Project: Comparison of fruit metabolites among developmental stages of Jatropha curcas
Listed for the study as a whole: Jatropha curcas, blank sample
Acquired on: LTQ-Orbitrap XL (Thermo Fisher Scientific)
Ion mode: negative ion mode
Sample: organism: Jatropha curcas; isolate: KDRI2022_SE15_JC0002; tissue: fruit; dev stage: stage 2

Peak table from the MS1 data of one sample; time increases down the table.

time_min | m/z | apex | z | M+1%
19.17 | 823.301 | 8.6e5 | 1 | 49
19.17 | 137.024 | 6.0e5 | - | -
19.17 | 271.061 | 3.8e5 | - | -
19.17 | 907.242 | 3.1e5 | - | -
19.17 | 1220.374 | 2.4e5 | 1 | 56
19.17 | 525.124 | 1.9e5 | 1 | 31
19.17 | 757.161 | 1.4e5 | 1 | 46
19.17 | 659.091 | 1.4e5 | 1 | 34
19.17 | 297.098 | 1.3e5 | - | -
19.17 | 533.096 | 1.2e5 | - | -
19.17 | 549.121 | 1.1e5 | - | -
19.17 | 1119.078 | 1.0e5 | 1 | 59
19.17 | 817.312 | 1.0e5 | - | -
19.17 | 909.238 | 9.6e4 | - | -
19.20 | 321.025 | 6.9e5 | - | -
19.20 | 482.022 | 3.3e5 | 2 | 55
19.20 | 989.110 | 2.1e5 | 1 | 49
19.20 | 730.285 | 1.5e5 | 1 | 41
19.20 | 595.166 | 1.5e5 | - | -
19.20 | 494.051 | 1.3e5 | - | -
19.20 | 417.153 | 1.2e5 | - | -
19.20 | 481.120 | 1.0e5 | - | -
19.23 | 1071.224 | 3.8e5 | 1 | 73
19.23 | 571.223 | 2.8e5 | - | -
19.23 | 1003.198 | 1.2e5 | - | -
19.23 | 457.077 | 1.1e5 | - | -
19.23 | 481.098 | 1.1e5 | - | -
19.23 | 1023.261 | 9.9e4 | - | -
19.25 | 671.065 | 9.4e5 | 1 | 32
19.25 | 465.067 | 5.6e5 | 1 | 21
19.25 | 984.196 | 4.8e5 | 1 | 50
19.25 | 169.014 | 4.6e5 | 1 | 9
19.25 | 317.040 | 3.7e5 | - | -
19.25 | 681.093 | 3.4e5 | 1 | 29
19.25 | 855.057 | 3.1e5 | 1 | 36
19.25 | 1271.184 | 1.9e5 | 1 | 58
19.25 | 1111.629 | 1.8e5 | 2 | 72
19.25 | 1387.209 | 1.6e5 | 1 | 108
19.25 | 698.083 | 1.6e5 | - | -
19.28 | 511.145 | 7.3e5 | 1 | 17
19.28 | 493.192 | 4.2e5 | 1 | 19
19.28 | 465.139 | 3.9e5 | 1 | 29
19.28 | 1163.069 | 1.2e5 | 1 | 52
19.28 | 958.062 | 1.1e5 | 2 | 96
19.30 | 1269.120 | 7.7e5 | 2 | 125
19.30 | 1169.140 | 1.7e5 | 2 | 109
19.30 | 890.196 | 1.4e5 | 2 | 119
19.33 | 1126.630 | 2.4e5 | 1 | 20
19.33 | 1300.182 | 1.8e5 | 1 | 72
19.33 | 1171.042 | 1.7e5 | 1 | 53
19.33 | 1184.145 | 1.5e5 | 2 | 87
19.33 | 965.086 | 1.2e5 | 1 | 53
19.33 | 1049.040 | 9.6e4 | 1 | 35
19.36 | 933.061 | 3.9e5 | 1 | 59
19.36 | 603.134 | 3.1e5 | 1 | 32
19.36 | 950.996 | 2.8e5 | 1 | 39
19.36 | 951.139 | 2.3e5 | - | -
19.36 | 952.034 | 2.2e5 | 1 | 25
19.36 | 951.156 | 2.1e5 | - | -
19.36 | 950.975 | 2.0e5 | 1 | 43
19.36 | 951.179 | 1.5e5 | 1 | 53
19.36 | 498.035 | 1.3e5 | 2 | 54
19.36 | 951.204 | 1.1e5 | - | -
19.39 | 1418.609 | 2.2e5 | 2 | 116
19.39 | 1041.069 | 1.1e5 | 1 | 43
19.42 | 466.027 | 8.8e5 | 2 | 49
19.42 | 1125.627 | 3.2e5 | 2 | 121
19.42 | 452.030 | 1.8e5 | 2 | 49
19.42 | 453.038 | 1.2e5 | - | -
19.42 | 950.938 | 1.0e5 | - | -
19.45 | 951.018 | 2.6e5 | 1 | 54
19.45 | 585.017 | 1.7e5 | 2 | 59
19.45 | 950.952 | 1.4e5 | - | -
19.45 | 493.523 | 1.1e5 | - | -
19.45 | 493.021 | 1.1e5 | - | -
19.45 | 1014.067 | 9.8e4 | - | -
19.48 | 363.166 | 4.2e5 | - | -
19.48 | 483.077 | 2.9e5 | 1 | 15
19.50 | 1435.109 | 3.7e5 | 2 | 124
19.50 | 833.105 | 1.6e5 | - | -
19.53 | 389.181 | 3.6e5 | 1 | 20
19.53 | 1204.637 | 1.3e5 | 2 | 172
19.53 | 971.101 | 9.8e4 | - | -
19.55 | 967.569 | 6.7e5 | 1 | 25
19.55 | 949.057 | 4.7e5 | 1 | 45
19.55 | 1145.071 | 3.0e5 | 1 | 60
19.55 | 572.031 | 2.2e5 | 2 | 55
19.55 | 664.028 | 2.2e5 | 2 | 64
19.55 | 1284.149 | 2.1e5 | 1 | 32
19.55 | 1443.107 | 1.4e5 | 2 | 128
19.55 | 1003.044 | 1.2e5 | 1 | 28
19.58 | 474.025 | 5.7e5 | 2 | 41
19.58 | 467.035 | 5.1e5 | 2 | 37
19.58 | 1316.177 | 1.7e5 | 1 | 59
19.58 | 588.037 | 1.6e5 | - | -
19.58 | 1284.650 | 1.4e5 | - | -
19.58 | 1212.636 | 1.4e5 | 2 | 150
19.58 | 969.206 | 1.2e5 | 2 | 120
19.58 | 175.025 | 1.1e5 | - | -
19.60 | 433.207 | 6.0e5 | 1 | 22
19.60 | 1118.099 | 3.4e5 | 2 | 126
19.60 | 561.033 | 2.3e5 | 2 | 44
19.60 | 1293.157 | 1.1e5 | - | -
19.60 | 243.171 | 1.0e5 | - | -
19.63 | 1047.086 | 1.0e5 | 2 | 107
19.63 | 577.046 | 9.7e4 | - | -
19.66 | 568.071 | 4.5e5 | - | -
19.66 | 344.988 | 2.0e5 | - | -
19.66 | 440.928 | 1.9e5 | - | -
19.66 | 528.165 | 1.9e5 | - | -
19.66 | 399.025 | 1.5e5 | - | -
19.66 | 300.999 | 1.5e5 | - | -
19.66 | 557.023 | 1.3e5 | - | -
19.66 | 593.015 | 1.1e5 | 2 | 60
19.69 | 697.211 | 4.1e5 | 1 | 40
19.69 | 570.068 | 2.8e5 | - | -
19.69 | 497.259 | 2.2e5 | - | -
19.71 | 1127.606 | 2.7e5 | - | -
19.71 | 381.176 | 2.3e5 | - | -
19.71 | 1145.116 | 1.3e5 | 1 | 56
19.71 | 730.285 | 1.2e5 | - | -
19.74 | 661.049 | 6.8e5 | 2 | 46
19.74 | 317.040 | 2.9e5 | - | -
19.74 | 335.134 | 2.6e5 | - | -
19.74 | 652.043 | 2.5e5 | 2 | 45
19.74 | 630.049 | 1.0e5 | 2 | 56
19.77 | 1147.073 | 3.2e5 | 1 | 65
19.77 | 573.033 | 3.0e5 | 2 | 53
19.77 | 1323.105 | 1.9e5 | 1 | 82
19.77 | 684.051 | 1.4e5 | - | -
19.80 | 374.999 | 6.3e5 | 1 | 14
19.80 | 331.009 | 5.2e5 | - | -
19.80 | 505.098 | 3.6e5 | 1 | 31
19.80 | 599.067 | 2.4e5 | 1 | 41
19.80 | 875.203 | 2.4e5 | 1 | 40
19.80 | 287.019 | 1.4e5 | - | -
19.82 | 983.099 | 4.9e5 | 1 | 52
19.82 | 124.016 | 4.5e5 | - | -
19.82 | 159.066 | 2.6e5 | - | -
19.82 | 388.968 | 1.3e5 | - | -
19.85 | 183.033 | 3.2e5 | - | -
19.85 | 965.087 | 2.3e5 | 1 | 55
19.85 | 799.135 | 2.0e5 | 1 | 32
19.85 | 404.002 | 1.4e5 | - | -
19.85 | 1013.356 | 1.2e5 | 1 | 50
19.88 | 140.011 | 5.4e5 | - | -
19.88 | 747.177 | 5.4e5 | 1 | 49
19.88 | 168.006 | 4.2e5 | 1 | 8
19.88 | 139.004 | 3.1e5 | - | -
19.88 | 912.249 | 2.3e5 | 1 | 46
19.88 | 194.988 | 1.7e5 | - | -
19.88 | 136.988 | 1.7e5 | - | -
19.88 | 111.009 | 1.6e5 | - | -
19.90 | 1013.255 | 6.1e5 | 1 | 60
19.90 | 404.996 | 5.7e5 | 1 | 13
19.90 | 1283.110 | 5.6e5 | 1 | 53
19.90 | 641.051 | 4.2e5 | 2 | 53
19.90 | 183.027 | 3.7e5 | - | -
19.90 | 183.035 | 1.4e5 | - | -
19.90 | 183.023 | 1.3e5 | - | -
19.90 | 783.153 | 1.0e5 | - | -
19.93 | 402.999 | 9.3e5 | - | -
19.93 | 219.006 | 4.1e5 | - | -
19.93 | 633.145 | 2.9e5 | 1 | 41
19.93 | 777.187 | 1.9e5 | - | -
19.93 | 1167.281 | 1.5e5 | 1 | 61
19.93 | 723.192 | 1.4e5 | 1 | 30
19.93 | 1401.189 | 1.1e5 | 1 | 106
19.95 | 593.150 | 5.0e5 | 1 | 30
19.95 | 329.066 | 3.1e5 | 1 | 26
19.95 | 393.046 | 2.9e5 | 2 | 45
19.95 | 899.223 | 2.8e5 | 1 | 46
19.95 | 133.014 | 2.3e5 | - | -
19.95 | 125.024 | 2.2e5 | - | -
19.95 | 769.197 | 1.7e5 | 1 | 41
19.95 | 221.003 | 1.3e5 | - | -
19.98 | 495.113 | 4.1e5 | 1 | 20
19.98 | 387.165 | 2.1e5 | - | -
19.98 | 665.062 | 1.9e5 | 1 | 29
19.98 | 1053.250 | 1.8e5 | 1 | 52
19.98 | 566.043 | 1.8e5 | 2 | 57
19.98 | 639.111 | 1.4e5 | 1 | 33
19.98 | 647.051 | 1.2e5 | - | -
19.98 | 357.214 | 9.7e4 | - | -
20.00 | 798.217 | 5.4e5 | 1 | 34
20.00 | 337.150 | 2.4e5 | - | -
20.00 | 669.077 | 2.1e5 | 1 | 37
20.00 | 647.088 | 1.7e5 | 1 | 26
20.00 | 315.072 | 1.5e5 | - | -
20.00 | 952.243 | 1.5e5 | 1 | 40
20.00 | 603.118 | 1.4e5 | - | -
20.00 | 865.197 | 1.1e5 | 1 | 52
20.03 | 1001.109 | 2.3e5 | 1 | 60
20.03 | 639.155 | 1.9e5 | 1 | 31
20.03 | 167.035 | 1.8e5 | - | -
20.03 | 511.239 | 1.6e5 | - | -
20.06 | 625.139 | 2.3e5 | - | -
20.06 | 523.202 | 2.0e5 | - | -
20.06 | 485.085 | 1.7e5 | - | -
20.06 | 671.145 | 1.2e5 | - | -
20.09 | 987.094 | 3.9e5 | - | -
20.09 | 1163.068 | 3.4e5 | 1 | 47
20.09 | 509.223 | 2.8e5 | 1 | 30
20.09 | 601.234 | 2.4e5 | - | -
20.09 | 645.054 | 1.7e5 | 2 | 61
20.09 | 1005.060 | 1.4e5 | - | -
20.09 | 960.579 | 1.2e5 | 1 | 42
20.09 | 1291.112 | 1.0e5 | 1 | 47
20.12 | 484.038 | 7.6e5 | 2 | 50
20.12 | 173.045 | 1.5e5 | - | -
20.12 | 581.029 | 1.4e5 | 2 | 45
20.12 | 965.052 | 1.2e5 | - | -
20.15 | 425.072 | 5.7e5 | - | -
20.15 | 1146.688 | 2.5e5 | - | -
20.15 | 585.017 | 1.5e5 | - | -
20.15 | 300.998 | 1.4e5 | - | -
20.15 | 257.139 | 1.4e5 | - | -
20.15 | 969.585 | 1.3e5 | - | -
20.15 | 165.019 | 1.3e5 | - | -
20.15 | 453.038 | 1.0e5 | 2 | 49
20.18 | 466.529 | 5.5e5 | 1 | 10
20.18 | 933.061 | 5.5e5 | 1 | 63
20.18 | 539.212 | 1.7e5 | - | -
20.18 | 960.078 | 1.6e5 | - | -
20.18 | 698.214 | 1.5e5 | - | -
20.18 | 916.177 | 1.4e5 | 1 | 40
20.18 | 1135.074 | 1.1e5 | 1 | 50
20.18 | 1448.789 | 1.0e5 | - | -
20.18 | 892.572 | 9.9e4 | - | -
20.18 | 596.116 | 9.7e4 | 2 | 62
20.21 | 207.059 | 7.2e5 | - | -
20.21 | 777.085 | 2.1e5 | 2 | 83
20.21 | 988.097 | 1.8e5 | - | -
20.21 | 741.129 | 1.7e5 | 1 | 34
20.21 | 1053.086 | 1.5e5 | 2 | 76
20.21 | 559.035 | 1.4e5 | 2 | 50
20.21 | 1318.192 | 1.1e5 | 1 | 65
20.21 | 1019.062 | 9.7e4 | 1 | 45
20.24 | 1137.089 | 8.7e5 | 1 | 54
20.24 | 801.078 | 5.4e5 | 1 | 35
20.24 | 568.041 | 3.5e5 | 2 | 63
20.24 | 1178.428 | 1.9e5 | - | -
20.24 | 407.025 | 1.5e5 | - | -
20.27 | 568.070 | 5.1e5 | 1 | 30
20.27 | 697.211 | 4.7e5 | - | -
20.27 | 379.160 | 3.2e5 | - | -
20.27 | 440.928 | 2.0e5 | 1 | 23
20.27 | 438.931 | 1.7e5 | - | -
20.27 | 883.065 | 1.2e5 | 2 | 80
20.27 | 571.071 | 9.7e4 | - | -
20.30 | 1047.085 | 3.4e5 | 2 | 75
20.30 | 876.328 | 1.9e5 | - | -
20.30 | 403.160 | 1.7e5 | - | -
20.30 | 1131.088 | 1.6e5 | 2 | 114
20.30 | 851.034 | 1.3e5 | - | -
20.30 | 783.067 | 1.2e5 | 1 | 45
20.30 | 569.186 | 1.0e5 | - | -
20.30 | 391.030 | 9.9e4 | 2 | 46
20.33 | 1125.591 | 6.0e5 | 1 | 31
20.33 | 672.025 | 2.8e5 | 2 | 67
20.33 | 1116.083 | 2.0e5 | 2 | 103
20.33 | 166.998 | 1.5e5 | - | -
20.33 | 736.595 | 1.5e5 | 2 | 88
20.33 | 511.239 | 1.4e5 | - | -
20.33 | 457.022 | 1.3e5 | - | -
20.33 | 400.035 | 1.0e5 | 2 | 42
20.36 | 1038.081 | 3.1e5 | 2 | 81
20.36 | 452.030 | 2.4e5 | 2 | 64
20.36 | 970.064 | 1.9e5 | 2 | 121
20.36 | 617.114 | 1.8e5 | 1 | 32
20.36 | 663.020 | 1.5e5 | 2 | 66
20.36 | 961.067 | 1.4e5 | 1 | 48
20.36 | 1035.025 | 1.1e5 | 1 | 73
20.36 | 571.023 | 1.1e5 | 2 | 48
20.39 | 797.047 | 5.4e5 | 1 | 36
20.39 | 580.029 | 2.4e5 | 2 | 67
20.39 | 1114.086 | 2.1e5 | 2 | 139
20.42 | 981.084 | 3.6e5 | 1 | 51
20.42 | 507.171 | 2.1e5 | - | -
20.42 | 477.161 | 2.0e5 | - | -
20.42 | 1165.169 | 1.0e5 | 1 | 44
20.45 | 744.377 | 3.7e5 | 1 | 33
20.45 | 997.078 | 3.6e5 | 1 | 50
20.45 | 153.019 | 2.0e5 | - | -
20.45 | 433.207 | 1.2e5 | - | -
20.48 | 742.285 | 4.4e5 | 1 | 38
20.48 | 429.153 | 3.8e5 | - | -
20.48 | 613.145 | 3.7e5 | 1 | 28
20.48 | 393.176 | 2.4e5 | - | -
20.48 | 431.150 | 1.1e5 | - | -
20.50 | 841.276 | 1.2e5 | - | -
20.50 | 351.035 | 1.2e5 | - | -
20.50 | 631.130 | 1.0e5 | - | -
20.53 | 796.202 | 7.5e5 | 1 | 35
20.53 | 327.051 | 5.8e5 | 1 | 22
20.53 | 357.061 | 4.0e5 | 1 | 18
20.53 | 1343.792 | 3.2e5 | - | -
20.53 | 999.137 | 3.1e5 | 2 | 92
20.53 | 1244.301 | 3.0e5 | 1 | 73
20.53 | 1223.187 | 2.9e5 | 2 | 98
20.53 | 510.088 | 2.4e5 | 1 | 29
20.53 | 1263.158 | 2.4e5 | 1 | 68
20.53 | 1447.236 | 2.3e5 | 2 | 141
20.53 | 588.099 | 2.0e5 | 1 | 31
20.53 | 429.082 | 1.4e5 | - | -
20.53 | 581.114 | 1.3e5 | - | -
20.53 | 931.169 | 1.1e5 | - | -
20.53 | 667.061 | 1.0e5 | - | -
20.53 | 537.087 | 1.0e5 | - | -
20.53 | 1119.742 | 1.0e5 | - | -
20.56 | 1147.691 | 1.1e5 | - | -
20.56 | 1011.146 | 1.1e5 | - | -
20.56 | 1399.172 | 9.7e4 | 1 | 98
20.58 | 563.049 | 6.2e5 | 2 | 63
20.58 | 601.234 | 1.3e5 | - | -
20.58 | 799.135 | 1.2e5 | 1 | 30
20.58 | 490.038 | 1.2e5 | 2 | 45
20.61 | 599.103 | 3.5e5 | 1 | 37
20.61 | 983.100 | 1.9e5 | 1 | 44
20.61 | 1164.166 | 1.6e5 | - | -
20.61 | 733.161 | 1.3e5 | - | -
20.64 | 905.176 | 1.5e5 | 1 | 57
20.67 | 570.067 | 3.0e5 | - | -
20.67 | 700.090 | 1.2e5 | 2 | 64
20.67 | 737.171 | 1.1e5 | - | -
20.67 | 1019.060 | 9.8e4 | 2 | 94
20.69 | 577.134 | 4.7e5 | 1 | 31
20.69 | 509.223 | 4.0e5 | 1 | 26
20.69 | 528.165 | 2.3e5 | 1 | 20
20.69 | 925.094 | 1.8e5 | 1 | 50
20.69 | 475.534 | 1.8e5 | - | -
20.69 | 999.094 | 1.7e5 | 1 | 51
20.69 | 853.091 | 1.4e5 | 2 | 84
20.69 | 1324.107 | 1.3e5 | - | -
20.69 | 623.139 | 1.3e5 | - | -
20.69 | 672.220 | 1.1e5 | - | -
20.69 | 384.079 | 1.1e5 | - | -
20.69 | 983.063 | 9.8e4 | 1 | 45
20.72 | 1001.110 | 3.8e5 | 1 | 50
20.72 | 542.033 | 2.5e5 | 2 | 62
20.72 | 559.035 | 1.8e5 | 2 | 50
20.72 | 350.098 | 1.4e5 | - | -
20.72 | 479.249 | 1.1e5 | - | -
20.72 | 1028.068 | 1.1e5 | 2 | 102
20.72 | 806.088 | 1.0e5 | 2 | 50
20.72 | 568.041 | 1.0e5 | - | -
20.72 | 287.150 | 1.0e5 | - | -
20.75 | 461.166 | 7.0e5 | 1 | 18
20.75 | 1261.105 | 5.8e5 | 1 | 63
20.75 | 630.048 | 4.9e5 | 2 | 59
20.75 | 643.057 | 4.5e5 | - | -
20.75 | 990.070 | 1.9e5 | 2 | 79
20.75 | 1134.082 | 1.8e5 | 2 | 139
20.75 | 1119.078 | 1.7e5 | 1 | 54
20.79 | 451.087 | 9.4e5 | 1 | 15
20.79 | 307.139 | 6.1e5 | - | -
20.79 | 801.078 | 5.2e5 | 1 | 43
20.79 | 600.027 | 2.5e5 | 2 | 41
20.79 | 605.041 | 2.2e5 | 2 | 45
20.79 | 1156.078 | 2.1e5 | 2 | 89
20.79 | 321.025 | 2.1e5 | - | -
20.79 | 1129.061 | 1.7e5 | 1 | 66
20.79 | 971.101 | 1.3e5 | 1 | 58
20.79 | 1213.094 | 1.2e5 | - | -
20.79 | 756.593 | 1.1e5 | - | -
20.82 | 1147.074 | 6.6e5 | 1 | 61
20.82 | 1087.052 | 3.6e5 | 1 | 36
20.82 | 300.192 | 2.7e5 | - | -
20.82 | 1058.076 | 2.2e5 | 2 | 65
20.82 | 692.023 | 2.0e5 | 2 | 75
20.82 | 564.028 | 2.0e5 | 2 | 63
20.82 | 1147.577 | 1.8e5 | 1 | 38
20.82 | 543.022 | 1.6e5 | 2 | 57
20.82 | 555.022 | 1.3e5 | - | -
20.82 | 483.020 | 1.3e5 | - | -
20.82 | 1340.641 | 9.8e4 | - | -
20.85 | 535.108 | 5.6e5 | 1 | 24
20.85 | 1389.133 | 3.5e5 | 2 | 131
20.85 | 838.212 | 1.4e5 | - | -
20.85 | 755.238 | 1.1e5 | - | -
20.88 | 969.085 | 6.4e5 | 1 | 46
20.88 | 937.203 | 4.7e5 | 1 | 57
20.88 | 510.088 | 3.4e5 | 1 | 21
20.88 | 484.039 | 3.2e5 | - | -
20.88 | 1343.293 | 2.4e5 | - | -
20.88 | 769.124 | 2.1e5 | 1 | 35
20.88 | 337.093 | 1.7e5 | - | -
20.88 | 671.055 | 1.3e5 | - | -
20.90 | 327.051 | 8.8e5 | 1 | 17
20.90 | 393.046 | 6.0e5 | 2 | 41
20.90 | 941.198 | 3.8e5 | - | -
20.90 | 819.197 | 3.7e5 | 1 | 38
20.90 | 357.061 | 3.0e5 | - | -
20.90 | 1235.199 | 2.0e5 | 1 | 70
20.90 | 931.168 | 1.9e5 | - | -
20.90 | 1281.120 | 1.5e5 | 2 | 108
20.90 | 1290.127 | 1.1e5 | 2 | 133
20.90 | 537.088 | 1.1e5 | - | -
20.90 | 1379.144 | 9.6e4 | 1 | 85
20.93 | 371.098 | 8.2e5 | 1 | 15
